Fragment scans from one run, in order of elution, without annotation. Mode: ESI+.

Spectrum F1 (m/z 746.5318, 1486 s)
DOMINANT [> 70 %]: 746.523
MAJOR [30–70 %]: 449.368, 603.531, 604.533
MINOR [10–30 %]: 450.365, 729.495, 730.498, 744.536
TRACE [≤ 10 %]: 324.322, 346.316, 371.250, 391.354, 451.377, 605.545

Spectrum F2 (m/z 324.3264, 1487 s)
DOMINANT [> 70 %]: 304.184, 322.226
MAJOR [30–70 %]: 109.104, 132.074, 271.238, 275.155, 277.227, 279.100, 284.112, 290.173, 305.218
MINOR [10–30 %]: 130.155, 263.242, 264.102

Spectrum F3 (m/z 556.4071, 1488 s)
DOMINANT [> 70 %]: 109.098, 133.084
MAJOR [30–70 %]: 95.081, 275.267, 293.279, 317.208, 327.203, 331.259, 397.239, 406.245, 547.329
MINOR [10–30 %]: 123.111, 337.288, 353.208

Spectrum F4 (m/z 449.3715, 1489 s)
DOMINANT [> 70 %]: 449.370
MINOR [10–30 %]: 346.307, 391.360
TRACE [≤ 10 %]: 106.069, 108.037, 263.191, 289.205, 317.189, 339.188, 342.183, 353.211, 367.175, 392.373, 447.371

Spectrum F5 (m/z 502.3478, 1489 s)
DOMINANT [> 70 %]: 291.233, 448.201
MAJOR [30–70 %]: 107.091, 121.065, 292.237, 329.249, 375.207, 404.184, 500.290, 502.346
MINOR [10–30 %]: 309.188, 335.258, 405.171, 421.307

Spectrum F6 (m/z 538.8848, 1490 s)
DOMINANT [> 70 %]: 403.261, 537.318
MAJOR [30–70 %]: 121.096, 130.039, 270.236, 317.196, 331.225, 337.239, 355.276, 371.216, 375.208, 439.259, 536.280, 536.410

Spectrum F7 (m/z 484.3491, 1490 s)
DOMINANT [> 70 %]: 110.061
MINOR [10–30 %]: 347.243, 466.328
TRACE [≤ 10 %]: 111.062, 132.073, 134.089, 467.344, 482.291, 482.479

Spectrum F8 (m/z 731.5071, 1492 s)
DOMINANT [> 70 %]: 265.246, 309.269, 722.989
MAJOR [30–70 %]: 109.098, 317.206, 318.207, 319.209, 353.296, 383.782, 397.309, 714.460, 715.431, 723.500, 723.994

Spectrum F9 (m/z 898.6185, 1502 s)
DOMINANT [> 70 %]: 606.326, 607.335
MAJOR [30–70 %]: 133.078, 311.119, 317.215, 352.145, 377.221, 383.213, 478.255, 605.345, 883.570
MINOR [10–30 %]: 123.086, 345.033, 619.425

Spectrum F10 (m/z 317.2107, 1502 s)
DOMINANT [> 70 %]: 105.062, 133.064, 244.823, 284.088, 315.250
MAJOR [30–70 %]: 91.049, 95.086, 97.027, 120.072, 134.100, 246.113, 286.146, 308.226, 312.144

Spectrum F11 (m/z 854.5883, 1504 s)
DOMINANT [> 70 %]: 838.549
MAJOR [30–70 %]: 292.237, 839.548
MINOR [10–30 %]: 121.062, 147.080, 273.214, 291.228, 383.198, 403.263, 415.199, 491.294, 525.324, 564.272, 840.573

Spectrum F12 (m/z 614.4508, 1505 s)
DOMINANT [> 70 %]: 317.206
MAJOR [30–70 %]: 597.418, 614.444
MINOR [10–30 %]: 318.210, 319.220, 359.272, 598.419
TRACE [≤ 10 %]: 109.103, 227.201, 320.226, 553.384, 599.424, 612.379

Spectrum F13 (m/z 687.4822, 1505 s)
DOMINANT [> 70 %]: 265.245
MAJOR [30–70 %]: 109.100, 266.255, 309.267, 353.287, 397.326, 679.464
MINOR [10–30 %]: 133.086, 327.190, 355.216, 383.194, 395.243, 678.959, 684.425

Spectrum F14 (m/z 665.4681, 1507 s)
DOMINANT [> 70 %]: 309.278, 383.203
MAJOR [30–70 %]: 109.097, 133.085, 265.245, 286.187, 319.217, 353.297, 382.248, 384.215, 397.322, 656.949, 657.440
MINOR [10–30 %]: 317.211

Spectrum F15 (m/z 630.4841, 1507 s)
DOMINANT [> 70 %]: 613.451
MAJOR [30–70 %]: 614.449
MINOR [10–30 %]: 133.078, 343.142, 354.202, 371.234, 459.284, 617.418
TRACE [≤ 10 %]: 287.257, 317.201, 339.184, 355.210, 569.414, 615.452

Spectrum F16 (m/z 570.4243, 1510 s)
DOMINANT [> 70 %]: 553.394, 570.417
MINOR [10–30 %]: 227.198, 359.278, 554.400, 568.340
TRACE [≤ 10 %]: 109.100, 133.082, 301.140, 319.224, 360.276, 371.222, 509.362, 555.399

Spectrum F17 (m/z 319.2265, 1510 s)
DOMINANT [> 70 %]: 319.224
MAJOR [30–70 %]: 317.206
TRACE [≤ 10 %]: 105.063, 107.079, 109.111, 118.054, 128.053, 156.143, 158.086, 173.041, 267.134, 277.219, 289.105, 302.201

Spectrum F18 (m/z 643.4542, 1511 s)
DOMINANT [> 70 %]: 265.248
MAJOR [30–70 %]: 133.089, 309.272, 319.216, 353.303, 397.326, 635.427
MINOR [10–30 %]: 266.258, 283.172, 287.217, 415.341, 502.810, 626.411, 641.406

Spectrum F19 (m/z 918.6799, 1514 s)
DOMINANT [> 70 %]: 885.640
MAJOR [30–70 %]: 111.074, 337.207, 384.192, 564.163, 884.629, 886.619, 902.483
MINOR [10–30 %]: 281.117, 323.200, 341.219, 446.081, 570.280, 663.222

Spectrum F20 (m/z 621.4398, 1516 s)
DOMINANT [> 70 %]: 265.252, 309.271
MAJOR [30–70 %]: 109.100, 133.083, 353.294, 397.310, 619.408
MINOR [10–30 %]: 107.080, 287.219, 319.220, 320.227, 323.258, 480.795, 503.392

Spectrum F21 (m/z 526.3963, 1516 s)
DOMINANT [> 70 %]: 509.365
MINOR [10–30 %]: 95.083, 105.072, 109.096, 227.196, 272.127, 303.184, 319.214, 327.190, 359.277, 510.375, 524.373
TRACE [≤ 10 %]: 465.342, 523.390

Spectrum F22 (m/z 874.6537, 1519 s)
DOMINANT [> 70 %]: 840.606, 841.620
MINOR [10–30 %]: 109.098, 134.085, 276.273, 293.162, 294.201, 313.273, 473.256, 477.392, 538.280, 544.306, 686.733, 722.524

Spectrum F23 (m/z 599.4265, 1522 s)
DOMINANT [> 70 %]: 133.085, 265.249, 309.272, 319.220, 452.264
MAJOR [30–70 %]: 109.098, 301.140, 353.299, 397.318, 581.419, 583.435
MINOR [10–30 %]: 141.124, 320.229, 327.199

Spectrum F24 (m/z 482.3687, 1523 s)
DOMINANT [> 70 %]: 303.103, 411.320
MAJOR [30–70 %]: 257.108, 271.121, 305.108, 329.165, 362.147, 429.323, 465.332
MINOR [10–30 %]: 304.102, 330.169, 337.243, 412.346, 480.334

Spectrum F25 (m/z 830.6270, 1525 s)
DOMINANT [> 70 %]: 830.615
MAJOR [30–70 %]: 427.247, 796.592
MINOR [10–30 %]: 95.079, 795.575, 797.572, 798.581
TRACE [≤ 10 %]: 109.097, 371.293, 425.216, 506.344, 535.340, 547.337, 548.324

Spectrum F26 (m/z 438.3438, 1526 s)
DOMINANT [> 70 %]: 436.394
MAJOR [30–70 %]: 345.195, 385.226
MINOR [10–30 %]: 227.200, 330.165, 331.169, 346.205, 360.215, 421.322
TRACE [≤ 10 %]: 95.087, 106.063, 303.156, 329.160, 410.171

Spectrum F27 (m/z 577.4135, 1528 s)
DOMINANT [> 70 %]: 133.087, 265.251, 301.135, 309.273, 353.306
MAJOR [30–70 %]: 109.097, 265.163, 266.253, 371.100, 383.281, 397.244, 401.282, 547.340
MINOR [10–30 %]: 354.315

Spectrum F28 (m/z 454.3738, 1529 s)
DOMINANT [> 70 %]: 437.342
MAJOR [30–70 %]: 438.352, 452.425
MINOR [10–30 %]: 283.174, 319.228
TRACE [≤ 10 %]: 117.089, 287.265, 321.241, 341.199, 349.286, 393.319, 435.250, 441.307, 452.193

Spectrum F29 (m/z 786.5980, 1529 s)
DOMINANT [> 70 %]: 786.592
MAJOR [30–70 %]: 751.554, 752.557
TRACE [≤ 10 %]: 95.082, 109.099, 133.079, 309.184, 381.331, 388.213, 397.236, 423.308, 503.307, 576.484, 753.562

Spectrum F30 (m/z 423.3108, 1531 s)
DOMINANT [> 70 %]: 423.312
TRACE [≤ 10 %]: 148.111, 256.203, 324.270, 341.238, 343.116, 347.240, 350.283, 371.308, 387.241, 388.304, 407.338, 408.335, 421.362

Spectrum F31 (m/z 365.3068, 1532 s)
DOMINANT [> 70 %]: 347.260
MAJOR [30–70 %]: 118.063, 132.075, 134.089, 144.098, 175.123, 288.120, 295.240, 320.212, 331.209, 348.243, 349.262, 350.295, 363.232

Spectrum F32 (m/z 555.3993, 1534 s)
DOMINANT [> 70 %]: 265.249
MAJOR [30–70 %]: 109.100, 133.085, 309.276, 343.127, 353.307
MINOR [10–30 %]: 266.257, 283.168, 353.213, 397.253, 539.418, 547.338, 552.357, 553.357

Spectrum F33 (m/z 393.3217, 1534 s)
DOMINANT [> 70 %]: 107.084, 393.324
MAJOR [30–70 %]: 105.069, 106.071, 117.055, 132.073, 133.089, 144.094, 283.238, 305.127, 391.227
MINOR [10–30 %]: 269.143, 279.147, 333.156

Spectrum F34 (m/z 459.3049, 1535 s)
DOMINANT [> 70 %]: 315.180
MAJOR [30–70 %]: 459.305
MINOR [10–30 %]: 291.235, 316.181, 441.322, 442.319
TRACE [≤ 10 %]: 121.062, 335.256

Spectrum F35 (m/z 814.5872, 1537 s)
DOMINANT [> 70 %]: 355.264
MAJOR [30–70 %]: 356.265
MINOR [10–30 %]: 423.309, 577.506, 761.528
TRACE [≤ 10 %]: 337.245, 353.246, 354.247, 357.278, 401.332, 417.226, 762.532, 779.553, 780.547

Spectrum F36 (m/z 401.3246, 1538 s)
DOMINANT [> 70 %]: 295.227, 323.250
MAJOR [30–70 %]: 277.215, 356.184, 365.302, 371.212, 399.380
MINOR [10–30 %]: 93.060, 108.050, 278.218, 296.228, 343.191, 355.175, 399.272

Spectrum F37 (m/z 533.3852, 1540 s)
DOMINANT [> 70 %]: 265.246
MAJOR [30–70 %]: 109.102, 133.085, 309.273, 353.307, 397.251, 503.294, 531.349
MINOR [10–30 %]: 91.052, 266.243, 309.195, 310.276, 384.238, 475.216

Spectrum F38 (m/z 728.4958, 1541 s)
DOMINANT [> 70 %]: 347.248, 423.314
MAJOR [30–70 %]: 133.085, 265.159, 348.248, 355.275, 371.239, 375.256, 424.319, 595.383, 712.484, 720.476, 725.466, 726.452

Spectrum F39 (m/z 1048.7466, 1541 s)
DOMINANT [> 70 %]: 1048.733
TRACE [≤ 10 %]: 109.098, 133.084, 265.255, 345.235, 423.313, 552.288, 577.511, 578.526, 617.287, 718.528, 725.419, 933.550, 1031.722

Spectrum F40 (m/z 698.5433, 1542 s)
DOMINANT [> 70 %]: 509.453
MAJOR [30–70 %]: 510.457, 663.501, 698.534
MINOR [10–30 %]: 415.252, 664.498
TRACE [≤ 10 %]: 95.079, 299.254, 308.215, 381.325, 423.306, 511.449, 665.503, 696.462

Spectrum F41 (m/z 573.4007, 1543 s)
DOMINANT [> 70 %]: 291.231, 297.231, 520.287
MAJOR [30–70 %]: 109.090, 149.030, 273.208, 296.085, 343.168, 361.195, 401.254, 441.277, 447.248, 553.317, 571.338

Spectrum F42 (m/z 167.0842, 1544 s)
DOMINANT [> 70 %]: 115.048
MAJOR [30–70 %]: 111.091
TRACE [≤ 10 %]: 74.496

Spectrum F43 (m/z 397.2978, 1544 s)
DOMINANT [> 70 %]: 98.092
MAJOR [30–70 %]: 105.067, 270.212, 353.256, 369.199, 395.185, 395.348
MINOR [10–30 %]: 106.069, 305.273, 337.176, 355.127, 356.045, 380.265, 394.345

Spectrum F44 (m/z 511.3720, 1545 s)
DOMINANT [> 70 %]: 265.251
MAJOR [30–70 %]: 133.087, 309.267, 353.300, 441.252, 491.277, 508.330, 509.379
MINOR [10–30 %]: 95.080, 375.246, 479.315, 481.241, 492.292, 503.292

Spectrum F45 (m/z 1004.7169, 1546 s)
DOMINANT [> 70 %]: 1004.710
TRACE [≤ 10 %]: 109.099, 131.065, 133.082, 265.250, 345.234, 357.131, 375.259, 437.076, 530.435, 707.446, 987.702, 988.707, 989.674

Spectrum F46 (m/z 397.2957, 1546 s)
DOMINANT [> 70 %]: 395.335
MAJOR [30–70 %]: 109.098, 124.099, 268.224, 296.285, 340.286, 395.193
MINOR [10–30 %]: 105.067, 272.145, 299.158, 329.219, 342.225, 378.320, 379.303

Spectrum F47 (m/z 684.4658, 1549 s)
DOMINANT [> 70 %]: 389.174
MAJOR [30–70 %]: 95.080, 109.107, 319.221, 377.206, 390.168, 441.270, 509.462, 510.455, 547.326, 675.949, 676.946, 682.406
MINOR [10–30 %]: 417.303

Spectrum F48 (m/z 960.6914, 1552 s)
DOMINANT [> 70 %]: 944.674, 960.681
MAJOR [30–70 %]: 423.299, 648.381, 945.638
MINOR [10–30 %]: 95.073, 117.087, 265.245, 325.148, 353.309, 375.258, 415.176, 446.172, 558.274

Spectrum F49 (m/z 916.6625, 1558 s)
DOMINANT [> 70 %]: 341.128, 351.969
MAJOR [30–70 %]: 362.184, 376.250, 419.282, 432.310, 443.219, 451.216, 463.292, 497.322, 507.311, 576.316, 717.421, 786.357

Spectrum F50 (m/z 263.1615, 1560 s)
DOMINANT [> 70 %]: 109.010
MAJOR [30–70 %]: 124.021, 151.032
MINOR [10–30 %]: 92.043, 125.020, 136.020, 150.034, 207.095
TRACE [≤ 10 %]: 95.998, 108.005, 110.010, 111.004, 118.051, 261.148

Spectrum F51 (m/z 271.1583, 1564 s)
DOMINANT [> 70 %]: 121.061
MAJOR [30–70 %]: 242.130, 256.282, 267.130
MINOR [10–30 %]: 95.081, 103.050, 111.104, 127.941, 215.083, 267.054, 269.141

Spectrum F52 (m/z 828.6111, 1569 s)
DOMINANT [> 70 %]: 828.601
MAJOR [30–70 %]: 812.581
MINOR [10–30 %]: 375.243, 811.576, 813.582
TRACE [≤ 10 %]: 107.077, 305.168, 346.721, 371.236, 382.189, 384.277, 390.290, 471.233, 474.468

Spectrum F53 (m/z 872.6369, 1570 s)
DOMINANT [> 70 %]: 857.609
MAJOR [30–70 %]: 265.259, 855.573, 856.590
MINOR [10–30 %]: 260.112, 305.180, 312.115, 347.253, 375.251, 397.313, 398.334, 457.312, 524.276, 755.261

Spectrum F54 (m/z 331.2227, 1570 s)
DOMINANT [> 70 %]: 331.221
TRACE [≤ 10 %]: 109.135, 117.060, 146.056, 271.167, 272.179, 275.133, 286.154, 300.155, 315.200, 318.110, 319.176, 320.185, 329.185

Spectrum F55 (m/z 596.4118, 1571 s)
DOMINANT [> 70 %]: 109.096, 133.086, 353.220, 591.353
MAJOR [30–70 %]: 107.080, 265.161, 267.268, 309.183, 396.246, 405.220, 436.777, 503.300, 540.263, 594.409

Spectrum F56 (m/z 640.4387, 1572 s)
DOMINANT [> 70 %]: 331.223
MINOR [10–30 %]: 95.084, 109.101, 133.087, 305.168, 327.200, 332.223, 361.233, 397.239, 435.324, 459.273, 472.277, 480.805, 638.347

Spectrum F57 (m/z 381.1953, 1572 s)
DOMINANT [> 70 %]: 310.107
MAJOR [30–70 %]: 381.193
MINOR [10–30 %]: 305.165
TRACE [≤ 10 %]: 306.170, 311.109, 323.177, 325.085, 362.293, 363.302, 364.225, 379.241

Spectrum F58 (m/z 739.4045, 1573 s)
DOMINANT [> 70 %]: 310.106, 381.191
MINOR [10–30 %]: 311.111, 382.195, 736.521, 737.506, 739.397
TRACE [≤ 10 %]: 305.164, 361.229, 375.254, 376.248, 422.225, 603.538, 720.495

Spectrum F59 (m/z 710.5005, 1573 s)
DOMINANT [> 70 %]: 523.469
MINOR [10–30 %]: 267.264, 281.172, 299.247, 305.163, 325.194, 347.239, 357.149, 375.251, 381.188, 399.344, 524.475, 695.402, 707.455

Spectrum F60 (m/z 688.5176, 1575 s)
DOMINANT [> 70 %]: 503.303, 688.519
MINOR [10–30 %]: 267.265, 310.110, 381.193, 504.308, 551.492, 675.454
TRACE [≤ 10 %]: 133.085, 357.147, 361.236, 549.485, 550.493, 671.489

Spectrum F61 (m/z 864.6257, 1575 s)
DOMINANT [> 70 %]: 103.055, 263.159, 309.191, 359.212, 375.283, 397.228, 423.280, 471.196, 558.289, 559.256, 831.285, 848.564, 849.586, 850.582

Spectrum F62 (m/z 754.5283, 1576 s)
DOMINANT [> 70 %]: 281.161, 739.434
MAJOR [30–70 %]: 133.084, 282.172, 347.226, 369.221, 388.281, 740.439, 751.474, 752.435
MINOR [10–30 %]: 267.267, 283.157, 331.215, 389.282

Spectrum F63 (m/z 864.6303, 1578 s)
DOMINANT [> 70 %]: 864.626
MAJOR [30–70 %]: 106.977, 271.168, 279.113, 331.218, 395.232, 423.300, 430.195, 487.287, 530.322, 611.297, 619.296, 721.368, 848.606

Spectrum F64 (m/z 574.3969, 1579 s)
DOMINANT [> 70 %]: 95.089, 265.161, 267.266, 308.170, 371.232, 406.238, 503.295, 571.377
MAJOR [30–70 %]: 105.074, 354.208, 391.197, 542.311, 544.338, 572.334

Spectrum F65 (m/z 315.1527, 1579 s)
DOMINANT [> 70 %]: 299.252
MAJOR [30–70 %]: 102.084, 127.117, 135.122, 255.097, 284.097
MINOR [10–30 %]: 95.093, 111.109, 123.073, 144.079, 280.256, 298.260, 301.128, 302.118

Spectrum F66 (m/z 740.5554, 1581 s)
DOMINANT [> 70 %]: 603.531, 723.524
MAJOR [30–70 %]: 724.533
MINOR [10–30 %]: 109.097, 265.252, 309.276, 347.243, 353.299, 397.330, 705.519, 725.533, 737.519, 738.504
TRACE [≤ 10 %]: 348.251

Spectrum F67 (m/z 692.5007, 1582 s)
DOMINANT [> 70 %]: 551.499, 675.463
MAJOR [30–70 %]: 552.506
MINOR [10–30 %]: 261.208, 454.281, 549.482, 550.487, 676.458
TRACE [≤ 10 %]: 305.257, 339.300, 357.155, 677.452, 689.510, 690.506

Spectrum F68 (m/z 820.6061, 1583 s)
DOMINANT [> 70 %]: 803.574, 804.580, 805.570
MAJOR [30–70 %]: 309.190, 807.538
MINOR [10–30 %]: 117.091, 301.277, 303.136, 369.127, 387.263, 441.276, 496.296, 531.334, 775.374

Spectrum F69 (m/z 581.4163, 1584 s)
DOMINANT [> 70 %]: 452.265
MAJOR [30–70 %]: 325.189, 408.274, 563.327
MINOR [10–30 %]: 130.160, 278.224, 281.170, 369.214, 383.328, 409.269, 453.264, 564.331, 565.329, 579.344

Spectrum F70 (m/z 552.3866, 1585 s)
DOMINANT [> 70 %]: 109.104, 371.230, 550.335, 550.461, 550.542
MAJOR [30–70 %]: 133.092, 267.261, 309.180, 353.221, 384.235, 441.265, 503.327, 547.328, 549.385

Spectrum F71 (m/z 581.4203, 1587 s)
DOMINANT [> 70 %]: 452.264
MAJOR [30–70 %]: 408.275
MINOR [10–30 %]: 278.221, 281.166, 325.196, 355.260, 453.269, 563.333, 564.334, 565.331
TRACE [≤ 10 %]: 130.158, 327.202, 369.214, 433.365

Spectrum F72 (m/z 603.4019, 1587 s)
DOMINANT [> 70 %]: 603.397
MINOR [10–30 %]: 474.248
TRACE [≤ 10 %]: 345.088, 371.227, 415.250, 416.262, 447.250, 454.270, 475.248, 587.422, 588.385, 600.465, 601.339, 601.452

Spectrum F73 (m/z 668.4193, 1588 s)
DOMINANT [> 70 %]: 668.414
MAJOR [30–70 %]: 651.382
MINOR [10–30 %]: 281.166, 283.162, 325.199, 369.219, 652.389, 653.386
TRACE [≤ 10 %]: 282.167, 327.191, 357.145, 370.217, 371.215, 654.380

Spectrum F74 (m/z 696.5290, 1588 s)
DOMINANT [> 70 %]: 509.453
MAJOR [30–70 %]: 510.460, 679.494, 696.520
MINOR [10–30 %]: 680.497
TRACE [≤ 10 %]: 95.080, 109.097, 309.278, 353.311, 397.323, 415.246, 661.479, 681.486, 694.494

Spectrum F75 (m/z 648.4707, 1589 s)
DOMINANT [> 70 %]: 648.465
MAJOR [30–70 %]: 631.439, 645.355, 646.369
MINOR [10–30 %]: 335.159, 491.283, 632.439
TRACE [≤ 10 %]: 261.219, 265.161, 305.249, 339.217, 349.265, 587.400, 633.427

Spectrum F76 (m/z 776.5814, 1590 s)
DOMINANT [> 70 %]: 776.572
MINOR [10–30 %]: 759.545, 760.544
TRACE [≤ 10 %]: 133.085, 301.270, 302.269, 309.185, 397.240, 419.273, 465.332, 509.448, 591.353, 605.542, 761.548

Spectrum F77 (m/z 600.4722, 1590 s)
DOMINANT [> 70 %]: 415.252
MAJOR [30–70 %]: 452.265, 600.464
MINOR [10–30 %]: 278.217, 408.270, 416.257, 453.268, 474.256, 581.416
TRACE [≤ 10 %]: 130.153, 327.202, 371.222, 583.430, 587.414

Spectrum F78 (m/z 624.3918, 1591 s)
DOMINANT [> 70 %]: 607.358
MAJOR [30–70 %]: 281.164, 325.194, 608.362, 609.362, 624.390
MINOR [10–30 %]: 283.168, 327.192, 369.218, 371.218, 610.355
TRACE [≤ 10 %]: 326.194, 370.221, 563.331

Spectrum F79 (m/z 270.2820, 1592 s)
DOMINANT [> 70 %]: 270.280
TRACE [≤ 10 %]: 93.066, 102.095, 107.090, 108.075, 109.048, 119.109, 120.100, 121.063, 130.058, 132.076, 144.095, 158.103

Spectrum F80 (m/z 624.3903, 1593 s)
DOMINANT [> 70 %]: 607.360, 624.386
MAJOR [30–70 %]: 281.164, 325.191, 369.219, 608.360, 609.360
MINOR [10–30 %]: 283.169, 327.198, 371.217
TRACE [≤ 10 %]: 133.087, 282.173, 413.252, 610.372

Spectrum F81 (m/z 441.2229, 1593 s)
DOMINANT [> 70 %]: 115.019, 439.402
MAJOR [30–70 %]: 357.152, 438.407
MINOR [10–30 %]: 142.028, 299.252, 335.213, 358.145, 361.243, 368.321, 386.239, 404.347, 413.229, 439.265

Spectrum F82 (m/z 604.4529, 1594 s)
DOMINANT [> 70 %]: 587.414
MAJOR [30–70 %]: 447.254
MINOR [10–30 %]: 133.082, 305.247, 349.273, 588.411
TRACE [≤ 10 %]: 121.058, 277.212, 306.249, 326.290, 448.267, 474.236, 499.357, 589.435

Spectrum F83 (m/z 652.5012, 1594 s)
DOMINANT [> 70 %]: 635.471
MAJOR [30–70 %]: 636.476
MINOR [10–30 %]: 309.278, 353.295, 357.153, 371.222, 397.329, 637.482
TRACE [≤ 10 %]: 133.082, 265.257, 617.449, 633.441, 649.464, 650.453

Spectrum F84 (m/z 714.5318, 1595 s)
DOMINANT [> 70 %]: 577.515
MAJOR [30–70 %]: 712.439
MINOR [10–30 %]: 281.165, 523.476, 575.501, 695.413, 696.409, 697.423
TRACE [≤ 10 %]: 283.165, 325.194, 369.215, 524.466, 576.502, 578.514

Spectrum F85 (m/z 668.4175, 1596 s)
DOMINANT [> 70 %]: 651.386, 668.409
MINOR [10–30 %]: 281.167, 325.191, 357.147, 369.217, 652.390, 653.382, 654.387
TRACE [≤ 10 %]: 283.164, 309.194, 327.187, 371.220, 413.240

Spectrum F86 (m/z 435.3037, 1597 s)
DOMINANT [> 70 %]: 154.064, 379.117, 421.341, 433.254
MAJOR [30–70 %]: 105.070, 107.080, 181.071, 182.074, 292.096, 352.295, 358.265, 385.227, 396.210, 433.462

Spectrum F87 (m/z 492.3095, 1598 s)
DOMINANT [> 70 %]: 325.192, 475.283
MAJOR [30–70 %]: 281.167, 357.141, 369.213, 490.446
MINOR [10–30 %]: 283.169, 327.187, 349.138, 351.138, 476.276, 477.268, 490.319
TRACE [≤ 10 %]: 117.084

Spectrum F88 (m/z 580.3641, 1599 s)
DOMINANT [> 70 %]: 563.333
MAJOR [30–70 %]: 281.165, 325.191, 369.218, 564.335, 565.328, 580.360
MINOR [10–30 %]: 283.165, 327.193, 566.332
TRACE [≤ 10 %]: 133.084, 326.190, 370.218, 371.218

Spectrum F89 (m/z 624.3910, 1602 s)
DOMINANT [> 70 %]: 607.359, 624.387
MAJOR [30–70 %]: 281.167, 325.190, 608.359, 609.359
MINOR [10–30 %]: 283.164, 327.192, 369.219, 610.360
TRACE [≤ 10 %]: 282.170, 370.223, 371.218, 413.241

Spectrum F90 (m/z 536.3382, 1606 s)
DOMINANT [> 70 %]: 519.306
MAJOR [30–70 %]: 281.165, 325.191
MINOR [10–30 %]: 283.162, 326.194, 327.188, 369.217, 520.310, 521.306, 536.331
TRACE [≤ 10 %]: 133.087, 282.169, 371.214, 393.166

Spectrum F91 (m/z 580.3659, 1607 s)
DOMINANT [> 70 %]: 563.335
MAJOR [30–70 %]: 281.165, 325.189, 369.217, 564.331, 565.329, 580.358
MINOR [10–30 %]: 283.167, 326.193, 327.191, 371.217
TRACE [≤ 10 %]: 133.083, 282.169, 566.338

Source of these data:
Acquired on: micrOTOF-Q II
Preparation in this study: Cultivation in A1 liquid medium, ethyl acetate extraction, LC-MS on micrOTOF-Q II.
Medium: A1 liquid medium
Method: micrOTOF-Q II
Extract: ethyl acetate
Material: bacterial culture extract
Run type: medium control
Study: Marine Bacteria from Sao / Brazil
Accession: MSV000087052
